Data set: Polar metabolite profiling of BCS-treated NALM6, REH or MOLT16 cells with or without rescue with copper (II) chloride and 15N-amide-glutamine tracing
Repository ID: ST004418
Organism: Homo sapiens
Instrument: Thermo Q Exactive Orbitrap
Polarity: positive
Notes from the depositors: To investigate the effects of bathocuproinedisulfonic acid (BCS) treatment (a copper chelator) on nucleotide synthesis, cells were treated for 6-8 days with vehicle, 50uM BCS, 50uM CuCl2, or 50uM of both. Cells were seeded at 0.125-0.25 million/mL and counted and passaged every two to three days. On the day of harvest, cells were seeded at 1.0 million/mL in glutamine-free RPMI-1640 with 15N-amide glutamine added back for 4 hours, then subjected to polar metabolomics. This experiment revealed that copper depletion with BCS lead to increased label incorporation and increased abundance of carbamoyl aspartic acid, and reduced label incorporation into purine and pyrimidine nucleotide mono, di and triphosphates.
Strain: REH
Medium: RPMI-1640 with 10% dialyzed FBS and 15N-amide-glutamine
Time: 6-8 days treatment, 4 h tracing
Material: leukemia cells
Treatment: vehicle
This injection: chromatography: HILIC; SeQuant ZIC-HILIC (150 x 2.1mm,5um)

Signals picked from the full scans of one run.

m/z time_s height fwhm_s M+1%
123.079 7 1.8e6 8 -
119.082 7 1.4e6 14 -
85.076 15 1.2e7 8 -
125.090 28 3.9e6 14 -
130.159 31 2.5e6 32 -
103.087 40 1.9e6 24 -
81.045 43 2.1e6 39 -
125.090 45 4.8e6 20 -
85.076 48 1.6e7 8 4
98.071 48 1.2e7 12 -
103.087 48 3.2e6 18 -
140.082 48 2.8e6 27 -
110.071 48 1.4e6 26 -
119.082 48 1.3e6 14 -
103.087 85 1.7e6 11 -
85.076 97 6.9e6 15 -
904.587 99 2.5e6 13 56
902.572 99 9.3e5 13 61
840.567 99 9.1e5 15 42
836.538 99 8.9e5 13 60
750.535 100 1.4e6 38 -
790.557 100 1.3e6 15 45
838.553 100 1.1e6 15 58
748.520 100 1.0e6 28 52
902.391 100 1.0e6 10 64
814.558 100 9.5e5 13 44
724.522 102 1.4e6 31 44
858.594 105 1.1e6 25 70
830.567 106 1.4e6 23 73
123.079 106 1.1e6 6 -
760.578 108 4.1e7 29 47
786.595 108 2.4e7 25 48
746.603 108 1.5e7 29 44
732.551 108 1.3e7 25 45
808.581 108 1.2e7 23 49
810.596 108 1.2e7 25 48
758.563 108 1.0e7 25 46
782.564 108 9.8e6 23 51
734.566 108 8.9e6 29 43
784.579 108 8.1e6 25 44
768.584 108 8.0e6 25 49
794.601 108 6.5e6 23 54
718.571 108 5.1e6 23 38
812.611 108 4.9e6 25 44
836.608 108 4.5e6 25 56
720.586 108 4.4e6 28 44
814.628 108 4.4e6 25 49
706.534 108 4.2e6 23 38
834.598 108 3.9e6 23 45
832.583 108 3.7e6 23 47
796.615 108 3.6e6 25 53
806.566 108 3.6e6 23 56
792.585 108 3.0e6 23 41
768.547 108 2.7e6 40 48
746.568 108 2.5e6 38 40
744.588 108 2.2e6 25 45
772.615 108 2.1e6 29 49
84.509 108 1.9e6 29 -
692.554 108 1.8e6 22 41
730.535 108 1.4e6 22 48
772.578 108 1.4e6 29 -
780.548 108 1.4e6 23 56
384.771 108 1.3e6 22 44
744.552 108 1.3e6 38 -
766.567 108 1.3e6 25 -
774.594 108 1.3e6 25 50
756.547 108 1.2e6 23 45
774.630 108 1.2e6 25 43
820.618 108 1.2e6 23 58
752.551 108 1.2e6 40 -
856.578 108 1.2e6 25 67
818.603 108 1.1e6 23 43
860.609 108 1.1e6 25 58
822.633 108 1.1e6 25 54
766.532 108 1.1e6 31 51
854.563 108 1.0e6 23 64
87.399 108 1.0e6 25 -
718.535 108 9.3e5 44 48
84.620 108 8.9e5 23 -
184.074 109 1.4e6 20 -
117.066 109 9.3e5 9 -
442.036 111 1.7e6 25 -
376.258 114 3.3e6 23 24
311.184 114 2.3e6 18 20
393.285 115 6.4e6 22 22
703.570 115 4.7e6 31 44
332.148 115 2.8e6 28 19
239.128 115 1.1e6 23 15
680.517 115 9.0e5 20 36
315.122 116 3.2e6 26 18
243.182 116 1.3e6 15 31
434.311 116 1.3e6 22 22
474.009 116 1.2e6 31 22
85.076 118 1.3e7 6 4
149.060 118 1.0e7 20 12
163.076 118 2.5e6 29 10
128.118 118 1.1e6 13 -
110.071 118 9.9e5 12 -
524.372 119 1.3e6 23 30
360.179 119 1.1e6 28 -
